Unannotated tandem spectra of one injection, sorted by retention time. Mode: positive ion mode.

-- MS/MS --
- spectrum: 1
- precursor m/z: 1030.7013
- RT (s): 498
#m/z (Th)|I
1030.7036|999
904.6434|74
903.6202|57
998.6440|46
279.2218|43

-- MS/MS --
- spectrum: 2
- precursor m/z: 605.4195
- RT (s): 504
#m/z (Th)|I
531.2349|999
591.2614|680
550.2529|630
603.4383|573
476.2241|508
559.2313|473
605.4177|473
503.2355|370
167.1041|360
149.0975|322
459.2065|287
475.2100|287
494.2630|257
521.2563|248
602.4160|248
486.2075|236
549.2507|228
477.2450|207
487.2578|189

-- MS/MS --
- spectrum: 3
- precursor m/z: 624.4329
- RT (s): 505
#m/z (Th)|I
622.0280|999
307.2226|190
605.4233|117
477.9905|106
541.0139|105
540.0054|104
212.9162|91
558.0282|90
605.2688|90
622.4113|84
475.9993|82
538.2600|73
331.9502|69
455.9796|59
183.1153|58
269.9987|58
494.0027|57
451.2115|56
155.0785|55

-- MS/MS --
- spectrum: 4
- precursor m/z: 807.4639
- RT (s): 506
#m/z (Th)|I
807.4647|999
491.2599|258
543.2953|131
492.2623|120
505.2388|97
307.2287|84
559.2816|79
805.5093|75
339.1923|72
340.1957|69
145.1020|66
175.1519|65
308.2296|65
507.2584|65
133.0992|64
233.1931|63
506.2499|59
521.2993|59
805.4504|58
437.2943|58
533.2894|57
557.2751|56

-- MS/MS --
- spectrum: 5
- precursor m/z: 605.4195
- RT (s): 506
#m/z (Th)|I
603.4425|999
559.2313|566
531.2407|401
591.2655|400
550.2509|392
159.1151|308
477.2277|277
145.1002|246
223.1427|207
476.2233|202
117.0711|200
594.2440|200
485.2300|198
549.2429|170
452.2258|158
521.2106|158
533.2425|149
513.2230|137
486.2025|136
503.2466|136
504.2342|128
147.1172|119

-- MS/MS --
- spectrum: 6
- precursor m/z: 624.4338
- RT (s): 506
#m/z (Th)|I
622.0295|999
540.0068|111
269.1903|102
125.9937|97
475.9916|97
455.9923|96
393.9683|91
493.2629|85
621.4050|65
466.2356|64
351.9669|57
476.9982|57
246.9257|56
177.1342|55
558.0189|54

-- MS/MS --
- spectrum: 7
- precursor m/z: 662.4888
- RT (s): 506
#m/z (Th)|I
662.4866|999
659.5494|66

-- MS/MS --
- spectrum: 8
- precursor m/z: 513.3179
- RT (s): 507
#m/z (Th)|I
513.3187|999
511.3020|174
186.1119|74
511.3809|68
493.4047|66
229.1985|52
283.1820|47

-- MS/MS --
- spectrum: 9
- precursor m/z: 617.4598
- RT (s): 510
#m/z (Th)|I
617.4602|999
597.4780|33
615.4155|22
614.4427|22
301.2182|18
477.9815|18
270.9857|17

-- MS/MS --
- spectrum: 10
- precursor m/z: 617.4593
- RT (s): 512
#m/z (Th)|I
617.4603|999
539.2405|60
540.2388|22
615.4963|22
615.4129|15
597.4977|14
540.0012|13
615.2609|13
511.2190|12
614.5135|12
343.1881|11
533.7901|11
585.2117|10

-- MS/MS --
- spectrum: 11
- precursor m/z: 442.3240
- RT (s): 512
#m/z (Th)|I
423.3104|999
339.2892|904
141.0539|517
424.3137|411
340.2906|209
425.3158|125
391.3919|103
159.0670|97
135.1203|82
121.0985|77
109.1012|76
265.2521|61
341.2946|59
97.0671|54
149.1375|47
95.0890|45

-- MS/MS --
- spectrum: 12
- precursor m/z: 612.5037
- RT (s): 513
#m/z (Th)|I
612.5034|999
609.2703|684
539.2390|455
315.2897|428
610.2718|394
595.4755|331
421.3517|242
596.4813|239
461.3812|221
271.2639|202
316.2910|151
560.2308|145
504.2398|138
183.2096|136
175.1341|127
177.1120|118
221.1356|111
279.1784|110
540.2418|110
117.0908|105
462.3857|95
476.2194|95

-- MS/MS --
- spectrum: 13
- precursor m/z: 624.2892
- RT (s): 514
#m/z (Th)|I
624.2882|999
622.0300|790
549.2491|670
559.2332|538
531.2391|455
550.2509|258
560.2349|250
591.2578|236
515.2441|231
485.2306|227
592.2623|212
532.2396|186
486.2004|176
459.2154|149
475.9916|140
476.2197|136
545.2558|122
521.2520|113
289.9418|109
513.2262|103
591.3450|98
551.2562|97

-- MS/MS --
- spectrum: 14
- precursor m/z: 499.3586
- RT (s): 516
#m/z (Th)|I
499.3597|999
188.1019|50

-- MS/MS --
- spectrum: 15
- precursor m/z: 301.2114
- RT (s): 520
#m/z (Th)|I
301.2112|999
258.2508|786
240.2393|150
257.2459|145
259.2515|144
276.2592|127
275.2596|73
241.2437|55
239.2376|53
277.2727|41
110.1051|39
222.2284|37

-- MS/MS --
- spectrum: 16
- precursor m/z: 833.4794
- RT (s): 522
#m/z (Th)|I
833.4813|999
517.2784|206
829.5020|202
830.5062|140
831.5291|113
559.2877|108
557.2678|101
339.1909|98
531.2599|80
333.2412|66
543.3583|61
533.2609|59
800.4567|59
544.3027|48
497.2813|47
518.2773|44
337.1463|41
334.2492|39
295.1126|38

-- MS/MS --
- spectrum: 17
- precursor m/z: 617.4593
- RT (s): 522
#m/z (Th)|I
617.4589|999
539.2426|311
540.2405|248
615.3464|246
615.4193|156
615.5019|145
614.4344|117
615.2530|117
301.2090|97
373.2820|94
337.0999|82
545.2064|77
540.0114|68
131.0877|50
337.2365|50
393.9674|46

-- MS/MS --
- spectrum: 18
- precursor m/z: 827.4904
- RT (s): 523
#m/z (Th)|I
827.4902|999
825.4749|689
781.4507|286
619.3110|195
782.4485|167
315.1021|163
491.2599|158
494.2777|140
493.2709|139
739.4014|133
301.0914|127
699.4073|124
825.5912|112
201.0374|98
660.3400|85
685.3566|85
635.3507|81
543.2921|80
243.0836|76
824.5111|74
357.2047|73
311.1661|71

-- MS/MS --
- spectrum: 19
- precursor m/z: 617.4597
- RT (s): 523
#m/z (Th)|I
617.4584|999
615.2557|92
615.3834|75
615.3519|73
539.2446|71
374.2906|62
540.2476|41

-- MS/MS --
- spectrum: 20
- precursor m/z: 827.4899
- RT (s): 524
#m/z (Th)|I
827.4946|999
825.4777|381
657.3637|244
491.2582|188
492.2598|162
739.4054|158
781.4506|143
740.4041|124
619.3161|122
823.5129|118
659.3347|107
685.3497|104
201.0392|98
474.3285|89
741.4025|86
387.1218|80
726.3936|80
313.2751|79
381.1490|79
716.4409|77
809.4916|73
365.2593|72

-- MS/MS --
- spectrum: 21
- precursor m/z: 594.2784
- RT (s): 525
#m/z (Th)|I
533.2533|999
594.2781|825
534.2546|353
591.2484|324
461.2299|181
460.2235|161
505.2276|124
592.2509|102
488.2455|96
487.2383|90
459.2393|87
492.2481|82
565.2348|73
433.2339|72
447.2222|71
564.2324|68
462.2443|67
474.2373|62
491.2264|61
486.2326|58
489.2545|57
550.2681|54

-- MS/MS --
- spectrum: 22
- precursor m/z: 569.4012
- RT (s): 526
#m/z (Th)|I
569.4028|999
551.4493|65
552.4660|37
235.1473|26

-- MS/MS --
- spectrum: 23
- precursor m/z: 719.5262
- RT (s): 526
#m/z (Th)|I
719.5253|999
184.0679|58
701.4520|39
307.1819|38
411.2175|37
717.3524|36
560.4395|34

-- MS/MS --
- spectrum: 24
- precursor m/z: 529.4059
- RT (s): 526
#m/z (Th)|I
529.4061|999
526.3765|148
527.3824|136
333.1888|46

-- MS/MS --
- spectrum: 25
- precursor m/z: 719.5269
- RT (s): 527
#m/z (Th)|I
719.5258|999
715.5686|44
716.5711|40
717.4553|31
521.4173|30
559.4474|30
337.1071|29
121.1042|29
698.4330|27
419.2781|27
700.6085|26
414.3878|24
716.5083|24

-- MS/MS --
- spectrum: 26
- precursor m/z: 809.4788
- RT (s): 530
#m/z (Th)|I
809.4819|999
807.4675|522
491.2585|160
807.5731|160
493.2740|131
559.2831|107
505.2469|94
340.1985|80
543.2913|79
561.2913|76
609.4476|73
507.2534|72
147.1185|69
359.2676|68
281.1928|67
243.0824|66
648.4354|65
806.4888|65
333.2383|64
339.1938|63
255.1357|61
553.2904|61

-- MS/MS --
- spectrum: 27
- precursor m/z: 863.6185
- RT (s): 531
#m/z (Th)|I
200.1643|999
863.6185|260
201.1675|115
846.6068|87
579.2290|57
156.1376|42
861.5352|39
277.2160|34
233.1856|29
847.5789|25
144.1022|23
580.2435|22
860.6548|21
133.0856|21

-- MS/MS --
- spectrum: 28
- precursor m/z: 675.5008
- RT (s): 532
#m/z (Th)|I
675.5021|999
672.5417|33
673.5560|25
673.5115|23
671.5410|17
672.4948|17
336.1724|16

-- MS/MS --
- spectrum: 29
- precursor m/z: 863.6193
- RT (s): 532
#m/z (Th)|I
200.1635|999
863.6174|205
201.1692|160
579.2369|75
861.5174|47
846.5938|47
847.5885|44
144.1033|44
580.2308|42
156.1351|40
233.1889|38
860.6695|36
861.6771|36
861.4785|26
165.0966|24

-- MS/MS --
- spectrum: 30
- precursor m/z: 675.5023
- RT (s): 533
#m/z (Th)|I
675.5005|999
672.5568|39
671.5527|21
153.0901|19
673.3975|18
369.2602|16
632.2520|12

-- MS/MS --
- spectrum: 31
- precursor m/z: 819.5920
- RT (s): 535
#m/z (Th)|I
200.1642|999
819.5942|357
201.1674|116
802.5719|84
156.1371|70
803.5751|40
309.2484|38
307.2272|36
244.1933|34
171.1160|30
121.0643|29
141.0722|26
157.1396|25
233.1874|24
233.2113|23
609.4542|20
277.2143|19
187.1112|17
817.5254|16
135.0789|16
299.1084|15
165.0919|15

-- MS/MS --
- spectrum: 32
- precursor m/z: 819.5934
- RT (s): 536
#m/z (Th)|I
200.1647|999
819.5922|233
201.1677|120
802.5632|37
156.1387|31
144.1018|28
803.5677|24
233.1911|23
277.2179|22
202.1658|17
309.2429|13
244.1922|12

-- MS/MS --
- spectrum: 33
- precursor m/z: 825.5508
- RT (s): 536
#m/z (Th)|I
825.5515|999
200.1639|121
201.1670|93
821.5982|55
202.1714|48
661.3519|48
727.3994|44
491.2596|39
662.3610|34
822.5861|33
611.4669|32
315.1043|30
492.2711|29
513.3631|28
493.2773|28
131.0841|28
213.1253|26
243.0836|26
109.1015|26
111.0800|25
455.1899|24
741.4091|24

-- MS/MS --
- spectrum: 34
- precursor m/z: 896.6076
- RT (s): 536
#m/z (Th)|I
259.1688|999
896.6033|336
260.1709|149
303.1868|59
191.1018|54
261.1771|51
217.1570|50

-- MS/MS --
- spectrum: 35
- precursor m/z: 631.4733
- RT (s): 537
#m/z (Th)|I
631.4738|999
498.2036|129
301.2229|72
629.1981|65
500.2239|62
191.1761|62
629.3936|56
548.2383|43

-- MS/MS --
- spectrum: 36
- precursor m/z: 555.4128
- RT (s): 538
#m/z (Th)|I
555.4126|999
301.2112|138
525.4014|130
523.3814|90
178.0693|66
552.2688|54
525.5245|49
524.3850|45
526.4119|38
215.0888|34

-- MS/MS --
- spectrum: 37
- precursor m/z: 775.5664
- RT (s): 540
#m/z (Th)|I
200.1649|999
775.5667|292
201.1682|139
758.5377|100
156.1377|74
759.5406|50
277.2154|46
144.1017|32
235.2040|27
184.0729|23
169.1016|19
637.3516|17
141.0534|17
157.1432|17
311.2650|16
312.2554|16
610.4481|15
773.4387|15
159.1166|15
309.2400|13
202.1721|12
175.1133|11

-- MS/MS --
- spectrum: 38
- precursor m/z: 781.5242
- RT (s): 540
#m/z (Th)|I
781.5261|999
779.4846|152
200.1649|137
777.5693|71
201.1664|60
777.4839|53
778.4819|38
423.3408|35
778.5674|33
779.5534|32
760.5445|29
495.2906|27
219.1623|26
637.3612|24
145.1079|23
281.8510|21

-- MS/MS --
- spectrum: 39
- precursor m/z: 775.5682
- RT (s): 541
#m/z (Th)|I
200.1649|999
775.5678|231
201.1676|103
758.5402|75
156.1383|53
759.5428|50
144.1023|33
233.1898|22
277.2157|14
202.1689|12

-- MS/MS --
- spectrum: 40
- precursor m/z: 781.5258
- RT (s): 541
#m/z (Th)|I
781.5260|999
200.1631|89
777.5784|62
201.1666|44
778.5678|29
202.1691|28
760.5397|25
777.4814|24
607.3856|23
779.4842|23
313.2737|22
124.0085|21
605.4073|20
761.5449|20
173.1338|16
203.1727|16
778.6633|15
201.0455|15
778.4853|14

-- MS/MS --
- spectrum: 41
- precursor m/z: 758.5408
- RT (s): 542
#m/z (Th)|I
200.1646|999
201.1665|112
133.0853|64
156.1396|59
144.1036|57
755.4205|46
233.1905|44
755.4977|43
559.4297|37
277.2182|36
202.1715|34
453.2826|32
177.0921|31

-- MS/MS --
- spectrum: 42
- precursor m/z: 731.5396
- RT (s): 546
#m/z (Th)|I
200.1643|999
731.5382|344
714.5127|174
201.1680|84
715.5174|72
156.1379|60
144.1002|33
397.2829|18
277.2129|18
278.2238|16
199.8838|15
157.1438|15
729.5754|15
233.1901|14
602.3920|13

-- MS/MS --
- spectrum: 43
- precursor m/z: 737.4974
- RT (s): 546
#m/z (Th)|I
737.5001|999
733.5422|83
734.5179|73
395.2462|56
313.2679|53
734.5370|51
200.1625|49
201.1640|48
311.2520|44
309.2459|40
249.1773|33

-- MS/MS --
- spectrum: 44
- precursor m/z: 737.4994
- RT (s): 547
#m/z (Th)|I
737.5022|999
733.5457|111
200.1632|65
734.5533|54
563.3506|50
735.4596|49
326.2006|47
557.4100|44
276.1393|42
559.4369|42
395.2384|40
735.5358|40
141.0676|39
676.9689|38
704.8065|38
175.1511|36
201.1657|36
716.5197|33
176.1570|26
202.1727|25

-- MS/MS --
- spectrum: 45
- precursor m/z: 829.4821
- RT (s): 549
#m/z (Th)|I
623.3772|999
829.4823|629
624.3763|574
827.4921|176
825.5450|117
826.5189|93
619.3106|85
493.2800|83
208.0979|83
475.2985|73
301.0889|72
516.3655|70
343.2194|65
442.1897|60
259.1661|60
383.2784|60
259.2070|59
633.4308|57
575.2806|56
315.1046|53
826.5770|52
621.3007|47

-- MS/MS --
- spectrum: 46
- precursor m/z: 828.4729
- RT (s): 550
#m/z (Th)|I
623.3749|999
828.4708|610
624.3790|331
619.3218|101
175.0952|83
826.5016|61
825.5002|60
621.3148|59
493.2773|56
625.3784|56
491.2611|55
208.0958|54
826.5476|52
496.3334|50
516.3687|50
131.0721|48
825.5604|47
824.5355|46
624.4963|44
219.1217|43
359.2128|42
239.1395|42

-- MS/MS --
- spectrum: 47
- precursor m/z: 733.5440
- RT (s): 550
#m/z (Th)|I
733.5429|999
200.1643|501
201.1667|300
156.1383|122
714.5192|104
233.1871|89
731.5365|77
729.5937|76
121.0984|64
731.4605|56
184.0671|48
395.2405|47

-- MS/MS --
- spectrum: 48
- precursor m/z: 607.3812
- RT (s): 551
#m/z (Th)|I
607.3796|999
550.2591|176
141.0511|70
477.2227|60
419.2761|59
551.2660|52
478.2366|50
420.2743|47
533.2662|46
477.2678|41

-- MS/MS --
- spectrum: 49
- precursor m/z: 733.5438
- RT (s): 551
#m/z (Th)|I
733.5417|999
200.1652|215
731.5338|58
729.5889|50
97.0648|43
115.0751|42
123.1203|40
730.5980|40
213.1589|38
714.5172|35
156.1370|33
395.2416|33
201.1742|32
144.1052|30
215.1800|30
160.1220|27
147.0773|26
341.2586|25
730.5292|25
731.4370|25
358.1147|24

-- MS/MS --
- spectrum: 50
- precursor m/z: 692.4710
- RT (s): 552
#m/z (Th)|I
692.4705|999
200.1629|93
689.5201|64
690.5221|53
144.1051|52
201.1660|52
671.4901|36
156.1431|24

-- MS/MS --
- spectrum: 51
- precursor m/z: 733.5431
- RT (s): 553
#m/z (Th)|I
733.5443|999
200.1642|127
307.1762|106
201.1729|61
512.2684|43
731.5538|34
219.1213|24
283.1733|24
395.2405|23
233.1865|23
285.2446|21
135.1054|20
206.1029|19
331.1367|17
730.6006|17
251.2003|16
308.1827|16
729.5815|16
245.1425|15

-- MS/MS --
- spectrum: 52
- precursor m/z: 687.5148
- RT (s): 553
#m/z (Th)|I
200.1648|999
201.1681|221
670.4911|210
671.4944|180
687.5125|171
156.1373|147
672.4948|71
684.5338|49
177.1239|42
144.1020|36
211.1313|29

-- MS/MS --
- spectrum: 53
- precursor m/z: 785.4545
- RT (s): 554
#m/z (Th)|I
579.3503|999
785.4518|596
580.3523|502
184.0729|139
315.1976|82
451.3156|79
782.5090|76
612.3300|72
121.1038|68
363.2570|68
781.5244|67
250.8582|59
301.2193|59
309.2387|51
311.2517|49
607.4341|47
783.5339|46
314.2711|44
433.3043|44
343.2150|41
475.2996|41
376.2243|40

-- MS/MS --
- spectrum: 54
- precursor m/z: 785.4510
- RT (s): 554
#m/z (Th)|I
579.3524|999
785.4568|531
580.3531|363
581.3594|93
609.4314|74
277.2041|68
243.1178|64
403.2484|61
611.3193|59
467.2135|59
607.4448|57
781.5151|56
782.5125|55
184.0699|50
783.5106|46
585.3970|45
608.4413|42
123.1146|40
311.2502|40
361.2011|40
213.1574|39
408.2926|39

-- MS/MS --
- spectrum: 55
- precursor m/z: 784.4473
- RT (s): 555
#m/z (Th)|I
579.3514|999
784.4485|630
781.5149|245
580.3555|237
782.5175|152
581.3514|134
582.3605|85
780.5142|75
364.2497|73
469.2815|73
332.1928|66
219.1227|66
131.0683|64
387.2437|63
477.3169|59
311.2607|59
607.4516|58
237.1188|57
425.2211|56
535.3427|48
567.3018|45
611.3130|44

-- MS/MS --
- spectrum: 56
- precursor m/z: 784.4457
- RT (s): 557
#m/z (Th)|I
579.3497|999
784.4477|679
580.3535|384
287.1430|175
781.5182|163
780.5267|120
782.5172|112
172.1120|103
281.1396|102
363.2589|100
319.1906|94
607.4284|88
220.1191|81
147.1198|67
313.2722|66
184.0735|63
581.3512|59
470.2709|57
309.2421|55
611.3166|51
219.1194|49
97.0663|46

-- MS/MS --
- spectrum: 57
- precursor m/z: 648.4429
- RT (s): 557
#m/z (Th)|I
648.4440|999
646.4977|145
645.4882|109
201.1706|42
195.1197|36
645.2665|34
202.1668|33

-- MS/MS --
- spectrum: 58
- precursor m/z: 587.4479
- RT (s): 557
#m/z (Th)|I
587.4480|999
585.4086|101
311.1455|36
569.3940|36

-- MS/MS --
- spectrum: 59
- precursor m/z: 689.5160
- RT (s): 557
#m/z (Th)|I
689.5167|999
200.1639|162
687.5108|161
686.4774|83
281.1561|78
670.4893|75
137.0840|74
671.4691|69
263.1481|67
271.2033|55

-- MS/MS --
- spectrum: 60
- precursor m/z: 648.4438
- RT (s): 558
#m/z (Th)|I
648.4434|999
645.4836|103
646.4902|98
200.1656|48
629.4717|43
219.1223|35
628.4807|32
424.2184|29
447.2614|29

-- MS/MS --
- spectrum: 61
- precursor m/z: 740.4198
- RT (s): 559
#m/z (Th)|I
535.3243|999
740.4194|691
536.3293|300
737.4869|234
206.1033|97
559.4382|93
537.3345|89
407.2659|82
511.2853|80
369.2653|78
431.2771|77
738.4630|72
469.2795|70
620.4117|68
736.4905|68
320.2335|60
560.4523|59
567.2930|59
141.0553|54
305.1865|54
497.3142|52

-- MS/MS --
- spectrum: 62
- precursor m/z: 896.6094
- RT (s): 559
#m/z (Th)|I
233.1541|999
896.6069|308
277.1791|221
234.1572|189
278.1825|44
235.1584|27
217.1254|19
218.1222|17
893.5318|15
181.1328|12
447.2963|12
135.0824|11
893.6041|11
409.0363|11

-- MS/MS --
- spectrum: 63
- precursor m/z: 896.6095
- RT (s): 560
#m/z (Th)|I
233.1534|999
277.1800|213
896.6097|201
234.1578|160
235.1571|28
278.1805|25
177.1253|12

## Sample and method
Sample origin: Cyanobacteria
Acquired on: maXis
Study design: A library of fractions from cyanobacterial collections was profiled by LC-MS/MS for natural product discovery on plates 32, 33 and 34. Runs are fractions of different collections plus solvent blanks; no experimental groups are compared.
Data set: Cyanobacteria Plate 32 33 34
